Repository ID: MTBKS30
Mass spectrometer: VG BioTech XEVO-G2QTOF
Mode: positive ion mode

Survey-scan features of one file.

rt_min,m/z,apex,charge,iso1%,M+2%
2.18,202.954,3.0e2,-,-,-
2.18,373.109,2.0e2,-,-,-
2.18,313.098,1.3e2,-,-,-
2.19,202.950,3.2e2,-,-,-
2.19,371.095,1.4e2,-,-,-
2.20,247.126,1.6e2,-,-,-
2.20,148.057,1.3e2,-,-,-
2.20,158.003,1.2e2,-,-,-
2.20,182.985,2.1e2,-,-,-
2.21,113.059,1.3e2,-,-,-
2.21,247.135,1.1e2,-,-,-
2.21,234.113,1.6e2,-,-,-
2.21,182.963,1.1e2,-,-,-
2.22,199.989,1.8e2,-,-,-
2.22,151.037,1.1e2,-,-,-
2.23,186.955,3.6e2,-,-,-
2.23,129.018,1.9e2,-,-,-
2.23,154.991,1.8e2,-,-,-
2.23,341.064,1.5e2,-,-,-
2.23,337.088,1.1e2,-,-,-
2.23,427.205,2.7e2,-,-,-
2.23,291.082,2.3e2,-,-,-
2.23,169.980,1.9e2,-,-,-
2.23,427.213,1.8e2,-,-,-
2.23,156.968,1.2e2,-,-,-
2.24,202.954,3.1e2,-,-,-
2.24,148.062,2.1e2,-,-,-
2.24,276.054,1.5e2,-,-,-
2.25,169.977,3.4e2,-,-,-
2.25,129.054,1.6e2,-,-,-
2.25,148.067,1.2e2,-,-,-
2.25,111.019,2.5e2,-,-,-
2.26,127.038,2.4e2,-,-,-
2.26,186.952,2.0e2,-,-,-
2.26,539.193,1.6e2,-,-,-
2.26,167.070,1.4e2,-,-,-
2.26,129.051,1.1e2,-,-,-
2.26,111.985,1.2e2,-,-,-
2.26,136.076,1.2e2,-,-,-
2.27,103.054,3.4e2,-,-,-
2.27,121.064,2.9e2,-,-,-
2.28,141.958,3.3e2,-,-,-
2.28,158.071,3.1e2,-,-,-
2.31,307.087,1.9e2,-,-,-
2.31,130.049,1.5e2,-,-,-
2.32,202.951,3.6e2,-,-,-
2.32,662.181,1.8e2,-,-,-
2.32,237.093,1.3e2,-,-,-
2.33,182.985,2.8e2,-,-,-
2.33,660.172,1.2e2,-,-,-
2.33,141.951,1.2e2,-,-,-
2.33,154.990,1.8e2,-,-,-
2.34,126.036,1.4e2,-,-,-
2.35,167.092,2.1e2,-,-,-
2.35,141.957,3.6e2,-,-,-
2.35,158.002,2.7e2,-,-,-
2.35,112.016,2.1e2,-,-,-
2.36,483.196,3.8e2,1,43,-
2.36,188.037,2.3e2,-,-,-
2.36,113.059,1.8e2,-,-,-
2.36,359.089,1.1e2,-,-,-
2.36,110.020,3.5e2,-,-,-
2.36,128.948,2.3e2,-,-,-
2.37,605.239,2.5e2,-,-,-
2.37,89.506,1.5e2,-,-,-
2.37,130.049,1.5e2,-,-,-
2.37,308.096,1.4e2,-,-,-
2.37,221.090,2.7e2,-,-,-
2.37,227.100,1.2e2,-,-,-
2.37,331.080,2.0e2,-,-,-
2.37,195.120,1.3e2,-,-,-
2.37,200.090,1.2e2,-,-,-
2.38,193.072,2.2e2,-,-,-
2.38,200.093,1.8e2,-,-,-
2.38,113.963,1.7e2,-,-,-
2.38,153.126,1.4e2,-,-,-
2.38,171.992,3.1e2,-,-,-
2.38,279.138,2.5e2,-,-,-
2.38,158.076,2.2e2,-,-,-
2.38,157.049,1.7e2,-,-,-
2.38,188.958,1.2e2,-,-,-
2.38,338.181,1.1e2,-,-,-
2.39,113.061,1.5e2,-,-,-
2.39,217.101,1.1e2,-,-,-
2.40,193.065,1.2e2,-,-,-
2.40,113.058,1.2e2,-,-,-
2.41,252.134,2.6e2,-,-,-
2.41,221.095,1.1e2,-,-,-
2.41,171.065,1.6e2,-,-,-
2.41,153.054,1.2e2,-,-,-
2.41,250.128,1.1e2,-,-,-
2.42,186.956,3.8e2,-,-,-
2.42,150.049,1.4e2,-,-,-
2.42,363.019,1.1e2,-,-,-
2.43,157.135,2.2e2,-,-,-
2.43,158.004,1.7e2,-,-,-
2.43,411.077,1.2e2,-,-,-
2.43,373.115,2.6e2,-,-,-
2.43,154.989,1.5e2,-,-,-
2.44,163.039,2.9e2,-,-,-
2.44,605.230,2.2e2,1,52,-
2.44,709.205,1.7e2,-,-,-
2.44,139.037,1.5e2,-,-,-
2.47,112.075,2.2e2,-,-,-
2.47,181.081,1.3e2,-,-,-
2.47,140.071,1.3e2,-,-,-
2.47,307.086,1.2e2,-,-,-
2.47,709.178,1.1e2,-,-,-
2.48,605.240,2.8e2,-,-,-
2.48,283.164,1.9e2,-,-,-
2.48,516.232,1.4e2,-,-,-
2.48,371.098,1.5e2,-,-,-
2.48,219.051,1.5e2,-,-,-
2.48,153.128,1.2e2,-,-,-
2.48,192.065,1.1e2,-,-,-
2.48,365.119,1.4e2,-,-,-
2.49,171.993,2.8e2,-,-,-
2.49,154.989,2.4e2,-,-,-
2.49,202.949,2.7e2,-,-,-
2.49,112.014,1.1e2,-,-,-
2.50,141.959,3.2e2,-,-,-
2.50,319.113,1.2e2,-,-,-
2.51,141.957,2.1e2,-,-,-
2.51,129.016,1.3e2,-,-,-
2.53,251.141,2.2e2,-,-,-
2.53,954.349,1.5e2,-,-,-
2.53,148.061,1.4e2,-,-,-
2.53,169.977,3.4e2,-,-,-
2.53,166.084,1.2e2,-,-,-
2.54,158.007,1.5e2,-,-,-
2.55,195.068,2.3e2,-,-,-
2.55,954.334,2.2e2,-,-,-
2.55,339.109,1.9e2,-,-,-
2.55,307.081,1.3e2,-,-,-
2.56,213.071,1.6e2,-,-,-
2.56,257.649,2.9e2,-,-,-
2.56,213.077,2.1e2,-,-,-
2.56,195.066,2.0e2,-,-,-
2.56,153.090,1.4e2,-,-,-
2.56,646.269,1.3e2,-,-,-
2.56,121.029,1.2e2,-,-,-
2.57,153.129,1.2e2,-,-,-
2.57,954.349,1.8e2,-,-,-
2.57,199.989,1.4e2,-,-,-
2.57,105.070,1.3e2,-,-,-
2.57,354.001,1.2e2,-,-,-
2.57,169.973,2.6e2,-,-,-
2.57,339.053,1.3e2,-,-,-
2.57,182.960,1.2e2,-,-,-
2.58,168.066,2.8e2,-,-,-
2.58,281.102,1.9e2,-,-,-
2.58,171.989,1.4e2,-,-,-
2.58,517.152,1.1e2,-,-,-
2.58,113.059,1.6e2,-,-,-
2.58,127.075,1.3e2,-,-,-
2.58,177.056,2.8e2,-,-,-
2.58,984.354,2.3e2,-,-,-
2.59,265.156,1.3e2,-,-,-
2.59,112.020,1.2e2,-,-,-
2.60,148.059,1.4e2,-,-,-
2.60,111.020,3.0e2,-,-,-
2.60,168.061,2.8e2,-,-,-
2.60,202.949,2.6e2,-,-,-
2.60,792.293,1.7e2,-,-,-
2.60,230.946,1.2e2,-,-,-
2.60,182.985,3.1e2,-,-,-
2.60,166.087,1.2e2,-,-,-
2.61,154.990,2.6e2,-,-,-
2.61,484.212,2.5e2,-,-,-
2.61,141.960,2.4e2,-,-,-
2.61,308.090,2.0e2,-,-,-
2.61,149.930,1.3e2,-,-,-
2.61,146.117,1.8e2,-,-,-
2.61,157.998,1.5e2,-,-,-
2.61,954.334,1.3e2,-,-,-
2.61,168.065,2.3e2,-,-,-
2.61,156.964,1.4e2,-,-,-
2.61,186.954,3.8e2,-,-,-
2.61,115.076,2.3e2,-,-,-
2.61,985.364,1.4e2,-,-,-
2.61,89.505,1.2e2,-,-,-
2.62,484.200,2.1e2,-,-,-
2.64,239.148,2.0e2,-,-,-
2.64,113.963,1.8e2,-,-,-
2.64,193.070,1.4e2,-,-,-
2.65,723.176,2.1e2,-,-,-
2.65,199.987,1.5e2,-,-,-
2.66,708.199,3.2e2,-,-,-
2.66,242.138,2.6e2,-,-,-
2.66,726.238,2.5e2,-,-,-
2.66,763.125,1.7e2,-,-,-
2.66,323.046,1.4e2,-,-,-
2.66,111.982,1.3e2,-,-,-
2.67,736.153,3.2e2,-,-,-
2.67,724.208,2.8e2,-,-,-
2.67,223.136,2.4e2,-,-,-
2.67,735.151,1.6e2,-,-,-
2.67,248.130,1.4e2,-,-,-
2.67,323.054,1.4e2,-,-,-
2.67,748.147,1.2e2,-,-,-
2.68,186.957,3.0e2,-,-,-
2.68,736.171,1.8e2,-,-,-
2.68,478.114,1.7e2,-,-,-
2.68,745.153,1.5e2,-,-,-
2.68,1089.755,1.5e2,-,-,-
2.69,803.151,3.9e2,1,44,-
2.69,726.212,2.9e2,-,-,-
2.69,164.046,1.5e2,-,-,-
2.69,659.167,1.5e2,-,-,-
2.69,762.093,1.2e2,-,-,-
2.70,153.090,1.5e2,-,-,-
2.71,169.974,3.4e2,-,-,-
2.71,147.045,2.7e2,-,-,-
2.71,165.052,2.6e2,-,-,-
2.71,803.115,2.3e2,-,-,-
2.71,177.049,2.2e2,-,-,-
2.71,112.017,1.4e2,-,-,-
2.72,708.171,2.4e2,-,-,-
2.72,308.086,1.7e2,-,-,-
2.72,298.103,1.4e2,-,-,-
2.73,711.209,3.3e2,-,-,-
2.73,298.092,2.2e2,-,-,-
2.73,132.042,1.4e2,-,-,-
2.73,447.117,1.2e2,-,-,-
2.74,158.002,1.4e2,-,-,-
2.74,130.050,1.3e2,-,-,-
2.74,273.059,3.5e2,-,-,-
2.74,762.110,3.1e2,-,-,-
2.74,169.978,2.6e2,-,-,-
2.74,809.113,1.7e2,-,-,-
2.74,737.155,1.4e2,-,-,-
2.74,763.103,1.3e2,-,-,-
2.74,184.981,1.2e2,-,-,-
2.75,726.219,3.9e2,-,-,-
2.75,307.159,2.6e2,-,-,-
2.75,499.123,2.3e2,-,-,-
2.75,518.128,2.0e2,-,-,-
2.75,619.251,1.7e2,-,-,-
2.75,693.183,1.7e2,-,-,-
2.75,804.126,1.4e2,-,-,-
2.75,154.987,1.4e2,-,-,-
2.75,803.138,3.6e2,-,-,-
2.75,727.221,3.1e2,-,-,-
2.75,748.148,2.7e2,-,-,-
2.75,736.172,1.5e2,2,74,-
2.75,289.112,1.3e2,-,-,-
2.76,727.206,2.3e2,-,-,-
2.79,394.583,2.1e2,-,-,-
2.79,111.020,2.0e2,-,-,-
2.79,181.047,1.2e2,-,-,-
2.79,192.065,1.4e2,-,-,-
2.80,159.092,3.4e2,-,-,-
2.80,660.190,2.0e2,-,-,-
2.81,565.231,2.7e2,-,-,-
2.81,209.091,2.7e2,-,-,-
2.81,182.983,2.4e2,-,-,-
2.82,281.103,1.7e2,-,-,-
2.82,186.953,1.4e2,-,-,-
2.82,273.056,2.9e2,-,-,-
2.83,179.034,3.6e2,-,-,-
2.83,273.063,2.5e2,-,-,-
2.83,345.138,1.4e2,-,-,-
2.84,454.169,3.8e2,-,-,-
2.84,137.059,1.7e2,-,-,-
2.84,344.107,1.7e2,-,-,-
2.84,111.019,1.6e2,-,-,-
2.85,383.059,1.6e2,-,-,-
2.85,721.185,1.4e2,-,-,-
2.85,658.157,1.3e2,-,-,-
2.86,735.655,3.1e2,-,-,-
2.86,736.646,2.3e2,2,116,-
2.86,337.094,2.2e2,-,-,-
2.86,1418.379,2.2e2,-,-,-
2.86,382.059,2.0e2,2,33,-
2.86,725.185,1.3e2,-,-,-
2.86,852.101,1.3e2,-,-,-
2.86,469.116,2.4e2,-,-,-
2.86,659.169,1.4e2,-,-,-
2.86,535.144,1.4e2,-,-,-
2.86,130.060,1.3e2,-,-,-
2.86,245.075,1.2e2,-,-,-
2.87,705.146,2.2e2,-,-,-
2.87,469.108,2.0e2,-,-,-
2.87,341.060,2.0e2,-,-,-
2.87,749.160,1.7e2,-,-,-
2.87,1089.757,1.7e2,-,-,-
2.87,401.571,1.5e2,-,-,-
2.87,745.124,1.4e2,-,-,-
2.88,487.125,3.8e2,1,41,-
2.88,723.180,3.2e2,-,-,-
2.88,706.159,2.9e2,-,-,-
2.88,724.198,2.7e2,-,-,-
2.88,131.048,2.5e2,-,-,-
2.88,130.065,2.4e2,-,-,-
2.88,174.091,2.4e2,-,-,-
2.88,141.957,2.3e2,-,-,-
2.88,803.142,2.0e2,-,-,-
2.88,735.145,1.9e2,-,-,-
2.88,531.107,1.8e2,-,-,-
2.88,804.125,1.2e2,-,-,-
2.89,1417.362,3.4e2,-,-,-
2.89,1415.363,1.8e2,-,-,-
2.89,1416.392,1.6e2,-,-,-
2.89,172.075,1.4e2,-,-,-
2.89,762.099,1.4e2,-,-,-
2.89,513.089,1.2e2,-,-,-
2.90,177.053,2.2e2,-,-,-
2.90,128.948,2.0e2,-,-,-
2.90,693.217,1.8e2,-,-,-
2.90,113.964,1.5e2,-,-,-
2.90,382.054,1.3e2,-,-,-
2.93,127.074,1.8e2,-,-,-
2.93,723.203,1.7e2,-,-,-
2.93,339.052,1.6e2,-,-,-
2.94,466.105,3.9e2,-,-,-
2.94,356.225,3.0e2,-,-,-
2.94,148.061,2.4e2,-,-,-
2.94,349.131,1.9e2,-,-,-
2.95,139.039,1.6e2,-,-,-
2.95,160.097,1.3e2,-,-,-
2.95,151.037,1.1e2,-,-,-
2.96,356.109,3.2e2,-,-,-
2.96,186.957,2.7e2,-,-,-
2.96,169.086,1.7e2,-,-,-
2.96,209.046,1.6e2,-,-,-
2.96,305.069,1.5e2,-,-,-
2.97,337.092,3.3e2,-,-,-
2.97,157.049,2.1e2,-,-,-
2.97,370.091,1.5e2,-,-,-
2.97,353.083,3.8e2,-,-,-
2.97,327.107,3.3e2,-,-,-
2.97,577.155,3.1e2,-,-,-
2.97,393.051,2.8e2,-,-,-
2.97,291.086,2.2e2,-,-,-
2.97,319.083,2.0e2,-,-,-
2.97,135.041,1.5e2,-,-,-
2.97,169.982,1.5e2,-,-,-
2.98,387.151,2.1e2,-,-,-
2.98,165.089,1.3e2,-,-,-
2.98,387.158,2.1e2,-,-,-
2.98,596.181,1.5e2,-,-,-
2.98,692.173,1.2e2,-,-,-
2.99,341.132,2.1e2,-,-,-
2.99,171.994,1.6e2,-,-,-
2.99,308.087,1.1e2,-,-,-
2.99,613.165,3.2e2,-,-,-
2.99,111.019,2.5e2,-,-,-
2.99,169.975,2.4e2,-,-,-
2.99,309.094,1.2e2,-,-,-
3.00,308.093,2.1e2,-,-,-
3.00,138.056,2.0e2,-,-,-
3.00,202.953,1.9e2,-,-,-
3.00,169.091,1.4e2,-,-,-
3.00,112.019,1.3e2,-,-,-
3.00,265.160,1.1e2,-,-,-
3.01,691.177,3.2e2,-,-,-
3.01,130.968,2.3e2,-,-,-
3.01,279.141,1.4e2,-,-,-
3.01,347.124,3.5e2,-,-,-
3.02,365.137,2.8e2,-,-,-
3.02,128.950,2.4e2,-,-,-
3.02,171.990,2.0e2,-,-,-
3.02,153.128,1.9e2,-,-,-
3.02,237.071,1.5e2,-,-,-
3.02,726.233,1.5e2,-,-,-
3.02,515.100,1.1e2,-,-,-
3.03,517.139,2.6e2,-,-,-
3.03,295.062,1.7e2,-,-,-
3.03,660.169,1.2e2,-,-,-
3.03,148.061,1.4e2,-,-,-
3.03,202.946,1.4e2,-,-,-
3.04,762.105,3.9e2,-,-,-
3.04,157.048,1.6e2,-,-,-
3.08,179.031,3.2e2,-,-,-
3.08,135.044,2.9e2,-,-,-
3.08,1064.293,2.8e2,-,-,-
3.08,762.128,2.5e2,-,-,-
3.08,551.620,2.2e2,-,-,-
3.08,191.142,1.9e2,-,-,-
3.10,543.139,2.8e2,2,70,-
3.10,764.119,2.7e2,-,-,-
3.11,171.102,3.3e2,-,-,-
3.11,1115.187,1.4e2,-,-,-
3.13,354.084,2.7e2,-,-,-
3.13,474.254,2.6e2,-,-,-
3.14,153.088,1.9e2,-,-,-
3.14,498.012,1.9e2,-,-,-
3.14,693.216,1.6e2,-,-,-
3.14,726.215,1.5e2,-,-,-
3.15,179.035,3.1e2,-,-,-
3.15,182.985,2.7e2,-,-,-
3.15,374.074,2.0e2,2,40,-
3.15,167.108,1.6e2,-,-,-
3.16,693.198,1.7e2,-,-,-
3.16,408.017,1.3e2,-,-,-
3.16,449.104,1.1e2,-,-,-
3.17,535.150,3.2e2,-,-,-
3.20,154.993,1.6e2,-,-,-
3.20,484.214,1.6e2,-,-,-
3.20,141.961,1.4e2,-,-,-
